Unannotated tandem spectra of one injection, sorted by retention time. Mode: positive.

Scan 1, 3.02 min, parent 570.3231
553.7813 17
469.1178 20
465.9844 17
373.1724 18
355.1779 19
295.2371 22
285.1535 21
284.1237 25
258.1425 20
257.1217 33
255.1542 16
254.1562 17
244.1306 34
244.1073 16
215.1382 100
203.0677 21
201.1264 22
187.0824 17
177.1104 18
167.0826 19
159.0838 18
157.1028 17
155.0893 20
133.9597 17
129.1075 25
106.0592 18
95.0648 18
85.0675 16

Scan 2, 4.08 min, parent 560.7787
550.2303 20
400.1826 23
399.1676 33
398.1631 81
380.1429 96
362.1322 20
360.2221 19
329.1927 28
327.2390 20
315.2101 22
301.1119 26
274.0916 19
261.1605 39
252.1057 20
251.1050 100
231.1678 24
224.1152 30
223.1124 55
215.1397 23
213.1133 22
213.0875 20
201.1236 22
200.1868 26
186.0916 61
136.0793 19
132.1078 25
86.1046 31
84.0537 34

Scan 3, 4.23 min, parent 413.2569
398.2084 22
397.2077 34
389.2038 16
369.2148 44
359.2539 20
340.2625 25
320.9103 16
285.1382 20
284.1211 91
274.1276 18
265.1581 18
264.0555 17
256.1229 21
256.1116 24
240.1634 15
227.1774 28
203.1383 17
200.1858 16
199.1806 25
178.0564 21
177.0601 19
172.1152 18
155.0837 100
137.0764 15
129.1064 17
127.0952 17
102.0629 18
86.1008 27

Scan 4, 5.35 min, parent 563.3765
563.3754 100
561.3480 10
484.2207 11
484.1769 10
480.1917 10
448.9742 10
437.8526 11
431.1360 9
388.9219 10
388.7259 11
385.2105 9
330.1601 9
325.9477 9
296.9577 11
287.9901 10
279.1699 9
269.0960 11
217.1203 10
215.1011 10
214.1151 13
187.0879 13
145.1032 11
130.0659 10
120.0846 10
118.1063 9
98.9901 9
86.1083 13
84.0550 11

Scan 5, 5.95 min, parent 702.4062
667.6205 8
663.2363 9
587.3423 16
474.2523 8
462.2887 8
454.8098 9
446.2593 15
397.1662 10
383.2583 8
352.2059 7
337.2314 8
335.1923 9
334.1849 25
333.1832 100
315.1961 9
312.3545 9
312.1964 10
311.1927 8
299.0818 9
287.1759 18
244.1540 8
230.1579 9
229.1547 25
229.1176 7
215.0340 8
189.1381 11
157.1027 7
116.0781 7

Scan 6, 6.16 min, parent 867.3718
864.5143 5
852.6785 6
813.4824 5
772.8084 5
769.1434 5
764.1074 6
748.3912 5
674.8656 5
662.1298 5
627.4455 6
523.1687 6
456.1666 7
455.1695 11
454.1698 18
453.1660 100
437.9641 6
437.1867 9
435.1834 6
425.3392 7
329.2427 7
324.1516 5
287.0349 7
230.0811 6
220.9324 5
212.1547 6
203.1037 13
199.0707 6
82.9542 5

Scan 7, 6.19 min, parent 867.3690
789.4547 5
613.4787 4
492.0161 6
487.2768 6
456.1674 5
455.2975 4
455.2222 5
455.1687 19
454.1721 44
453.2358 7
453.1682 100
453.1200 6
450.2219 4
441.2075 4
438.2006 6
437.1937 7
393.6877 5
393.3525 6
384.3098 5
380.7990 5
306.0420 5
253.2094 5
184.0687 5
159.0972 5
155.0268 6
133.0846 5
119.0891 5
104.1130 5

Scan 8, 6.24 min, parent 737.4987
737.4971 100
734.3955 9
511.2574 10
504.2831 9
496.1959 9
494.2716 9
474.1168 14
442.1305 10
437.2994 10
437.2412 11
437.1975 10
397.2215 10
382.8381 10
341.1911 9
325.1155 12
270.9545 12
268.1902 11
260.1232 10
255.1459 9
252.1069 12
233.1732 11
211.1470 9
187.0824 9
147.1214 10
136.0799 10
133.1075 10
115.0418 9
105.1197 18

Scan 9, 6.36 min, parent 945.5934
861.1294 8
847.2268 7
845.2318 8
599.4733 8
518.3432 8
517.2969 11
516.3004 29
496.3600 9
495.3237 34
494.3245 100
476.3101 11
468.3091 7
458.2382 7
457.2495 9
456.9788 7
423.3745 8
411.2051 8
395.8719 9
360.1705 8
313.1104 10
295.1041 9
246.1584 9
243.0868 7
230.1539 7
201.1265 7
184.0798 10
110.0780 9
104.1121 23

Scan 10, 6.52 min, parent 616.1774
616.1757 100
614.1830 15
583.3619 4
559.1624 6
558.2964 4
558.1683 7
557.1634 43
556.1713 4
545.1482 4
533.4047 6
516.2957 4
482.3379 5
447.1849 4
441.3322 8
437.1755 4
383.1033 4
371.2249 4
362.2866 5
355.2646 4
322.0303 5
321.1569 5
311.2617 8
240.1024 4
184.0819 4
139.0901 4
132.1075 9
128.1104 4
95.1018 7

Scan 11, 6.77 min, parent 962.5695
518.3165 10
516.3701 5
513.9968 4
509.3384 4
505.3086 6
497.3370 8
496.3402 19
479.3149 6
456.2946 5
455.2935 28
454.2906 100
438.2881 6
437.2840 9
436.2830 41
394.2462 5
393.2324 6
392.9531 4
332.1486 5
328.1971 6
314.2864 5
313.2732 40
282.2863 5
257.1240 4
235.1039 5
198.0548 7
184.0708 5
149.1022 4
104.1126 8

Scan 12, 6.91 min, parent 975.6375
973.4288 6
921.8116 6
772.9904 6
678.8423 6
648.3604 8
502.2885 27
498.3404 10
497.3418 46
496.4078 12
496.3363 100
488.2614 6
482.3055 9
482.2688 7
480.3072 10
479.5548 6
478.3106 6
459.2484 6
440.2132 6
439.2628 6
431.2258 6
379.0971 6
356.1893 6
339.2893 6
328.1938 6
289.8173 8
186.0829 6
136.0820 6
104.1142 10

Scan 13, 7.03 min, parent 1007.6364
867.4861 10
867.4100 17
808.1675 10
680.2781 10
677.2381 12
659.3196 11
625.2516 10
604.3979 10
544.3319 12
526.3290 9
524.3821 16
523.3641 13
522.3494 100
519.3882 11
518.3195 10
507.3000 11
502.3167 30
498.3451 9
497.3268 11
486.2755 9
480.3500 10
468.2307 10
369.8615 10
323.1789 12
264.2847 10
198.9725 9
184.0738 12
140.0760 11

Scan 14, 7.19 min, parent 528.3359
473.2719 11
469.2612 16
386.0614 9
342.3082 18
341.3029 100
339.2888 27
308.2925 10
303.2870 9
300.8997 9
285.2791 13
268.2692 10
252.8271 11
242.2846 12
225.0260 8
202.0380 9
201.1847 10
173.0219 14
169.2039 10
155.0911 10
110.1113 9
109.1042 10
104.1113 10
99.1286 9
95.9681 10
95.0921 13
86.9402 9
85.0712 8
81.0788 9

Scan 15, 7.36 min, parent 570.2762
567.1751 13
553.2721 17
534.2722 16
484.2621 15
483.2461 100
466.2384 35
465.2348 65
440.2687 18
392.3283 15
392.2811 16
341.2987 13
339.1712 16
311.1438 13
283.2534 17
282.0637 21
233.0793 15
232.1062 17
219.0814 13
198.9814 14
193.0814 14
184.0746 50
143.0229 15
142.9539 14
136.9370 13
124.9444 18
104.1133 25
99.0119 15
86.0991 15

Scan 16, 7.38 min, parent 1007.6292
548.2980 6
530.3591 4
527.3066 5
526.3177 15
525.3755 4
524.3713 12
484.3273 7
483.3262 32
482.8781 4
482.4139 5
482.3219 100
465.3146 6
464.3582 5
464.3158 24
421.2647 5
420.0103 4
342.3057 4
341.3048 11
310.3198 4
289.1817 4
266.8211 4
216.1048 4
187.0768 4
184.0765 5
174.0287 4
111.0560 4
106.0591 4
104.0565 4

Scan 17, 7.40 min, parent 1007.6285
684.6353 4
546.3448 6
534.3724 3
528.2865 6
527.2896 14
526.2861 33
525.3791 8
524.3688 15
512.2117 4
508.3619 3
508.3042 9
505.2990 3
504.2963 9
484.3262 11
483.4088 7
483.3266 32
482.3227 100
465.3126 4
464.3120 20
418.2198 4
376.8872 4
342.3132 10
341.3050 33
310.3058 6
260.0300 4
216.0609 5
184.0748 14
106.0612 4

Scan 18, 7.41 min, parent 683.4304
683.4338 100
641.3294 9
612.3607 9
526.3064 8
523.0735 9
519.1619 9
504.9569 13
504.3228 13
502.1912 9
478.3372 8
457.2798 8
419.0169 8
403.1981 11
381.2641 10
372.0478 8
366.1704 11
341.2936 9
331.0923 8
323.2469 10
277.1472 8
242.2844 12
232.1300 10
202.0519 13
195.0721 10
166.1075 11
161.0132 10
143.0916 11
140.0714 8

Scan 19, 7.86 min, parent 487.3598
487.3571 100
443.2682 7
429.2022 7
419.2248 6
419.1801 6
415.1889 8
400.3535 11
398.0341 9
380.2249 6
371.1783 13
363.2249 9
352.0565 7
343.2246 6
340.2298 8
315.1678 10
298.2401 8
289.0907 8
245.0804 12
244.1788 9
243.1176 7
243.0494 13
236.8849 10
207.1729 6
194.0464 7
164.9313 9
142.9443 7
140.0691 9
71.0628 13

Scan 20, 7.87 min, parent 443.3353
443.3340 100
436.7467 7
432.1270 12
427.3798 8
399.2317 8
382.1931 9
359.2579 9
340.6626 9
340.3068 7
328.9223 15
314.2812 9
309.2880 8
309.1691 8
293.1709 13
285.2002 9
271.0134 7
258.2287 11
255.7655 9
252.9882 9
237.0042 8
234.9919 9
199.0008 9
182.0811 12
147.0515 11
119.0934 8
105.0769 10
95.0900 10
62.0949 16

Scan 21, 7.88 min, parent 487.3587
487.3570 100
463.4304 8
445.2625 7
394.8874 11
366.1592 8
317.2462 11
315.1889 7
313.3072 10
311.2452 8
310.3061 8
298.1337 8
292.1201 8
277.1838 10
252.0785 10
252.0406 7
249.1425 7
243.2292 7
242.9967 7
230.0934 8
217.0411 8
200.2028 9
187.1476 7
155.0144 8
152.0833 7
140.0785 7
95.0919 10
85.1152 10
80.9571 12

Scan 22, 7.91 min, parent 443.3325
443.3338 100
441.2958 10
440.7442 6
440.3270 7
433.2147 8
409.9725 5
403.1907 7
396.2833 8
385.1872 14
382.1890 7
379.8803 6
357.2302 8
338.3333 9
313.2729 17
289.1450 11
277.2535 4
264.0978 10
255.1334 12
241.1598 6
227.0793 11
226.0440 9
184.0741 8
161.0916 10
155.0293 7
138.0884 14
110.0759 9
101.0455 9
96.0967 7

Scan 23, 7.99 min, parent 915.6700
857.5390 4
607.0599 4
561.3052 4
542.3082 4
540.3925 5
539.3919 22
538.3965 43
537.4971 4
537.3918 100
519.1712 5
498.2213 4
498.0395 4
475.8582 4
429.1403 4
426.3857 5
425.2641 6
418.2484 4
405.3005 4
405.2005 4
402.3326 4
401.2653 5
399.2007 3
352.8550 4
339.2770 4
338.2818 4
313.2681 4
230.2472 4
142.9490 4

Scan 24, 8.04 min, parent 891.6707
873.5737 5
567.3678 6
553.3782 6
539.3936 14
538.3944 47
537.3932 100
529.3750 5
517.1163 5
515.2718 6
497.2450 5
459.2242 5
411.2485 6
401.2601 8
401.1885 6
383.3627 7
381.2628 5
379.3135 5
378.3003 5
378.2612 8
377.3058 9
374.3477 5
374.3016 5
374.2747 5
322.1897 5
318.2201 5
270.9737 5
188.2203 7
113.1139 7

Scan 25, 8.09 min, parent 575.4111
575.4123 100
505.2982 12
489.3009 14
427.2658 13
419.2137 15
381.2538 14
378.2672 12
377.2588 20
372.8816 11
349.2322 14
341.1406 12
337.2015 12
321.2391 11
316.0903 12
303.2324 12
295.1149 11
294.1732 15
293.1853 11
287.0638 13
275.1398 14
229.2295 13
217.7656 15
184.0745 11
178.0459 12
170.0586 13
133.0345 15
115.0250 14
85.0714 12

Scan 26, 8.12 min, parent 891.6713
856.0679 3
832.5942 3
764.8401 3
551.7769 3
541.4106 3
539.3969 13
538.7259 3
538.3965 29
537.9682 3
537.7745 3
537.3939 100
476.9044 3
462.3104 3
453.2341 5
421.8749 3
390.0480 3
380.3261 3
377.2666 4
375.2300 3
370.2027 3
364.9662 3
347.8585 3
347.1433 4
342.3380 3
293.2154 3
254.0677 3
198.9281 3
119.0956 4

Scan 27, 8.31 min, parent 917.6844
840.9138 12
840.5334 10
611.1566 13
595.1538 10
584.9029 9
543.3014 10
539.3861 17
538.3922 29
537.3931 100
512.2016 9
492.1833 10
421.3561 14
408.2112 11
406.3012 11
403.3085 12
403.2789 18
402.2370 10
399.2127 9
394.3030 12
394.0701 12
367.2136 9
337.2706 10
327.2084 10
313.2755 12
302.2389 12
285.8787 9
200.1521 10
113.0042 12

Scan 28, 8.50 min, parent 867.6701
789.0696 3
767.5693 3
623.3358 3
563.2715 3
540.3976 6
539.3975 12
538.8168 3
538.4833 3
538.3965 30
537.5358 5
537.4727 3
537.3945 100
537.3022 4
536.2958 5
531.2028 3
504.0112 3
479.2428 3
460.2823 5
458.7484 3
457.2825 3
373.2150 4
344.2789 3
318.1712 3
208.0638 3
204.0818 3
184.0730 3
178.0748 4
137.1348 4

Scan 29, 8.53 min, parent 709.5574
707.4434 9
403.2741 6
381.2828 6
380.2824 19
379.3339 15
379.2809 92
357.1606 5
355.2685 5
354.2691 15
353.2660 100
352.2532 8
351.2499 25
350.2759 5
350.2151 9
349.2109 15
329.2286 6
324.7892 5
318.0254 5
313.1980 5
305.2461 10
304.2610 5
299.0954 7
291.2204 5
278.1310 5
239.1265 6
223.0324 7
186.1265 6
121.0339 6

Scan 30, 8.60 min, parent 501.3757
501.3694 100
477.2560 8
463.3152 8
433.2602 11
427.2937 9
426.2343 8
354.3543 9
347.2358 9
337.0876 13
329.1171 10
307.1105 9
304.3716 11
299.1953 11
299.1610 10
253.1560 9
251.2020 12
206.0444 13
205.1380 8
190.0441 9
185.0706 13
179.1054 9
177.0894 10
168.0836 10
155.8297 9
140.0715 19
135.1217 9
121.0690 8
117.0954 14

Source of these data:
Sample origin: Mus musculus
Acquired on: maXis
Study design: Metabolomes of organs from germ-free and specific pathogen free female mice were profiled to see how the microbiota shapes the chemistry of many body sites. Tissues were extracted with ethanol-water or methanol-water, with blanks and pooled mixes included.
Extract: methanol-water (1:1)
Method: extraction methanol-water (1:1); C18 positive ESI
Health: healthy
Sex: female
Genotype: germ free
Title: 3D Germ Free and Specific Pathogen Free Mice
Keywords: mouse
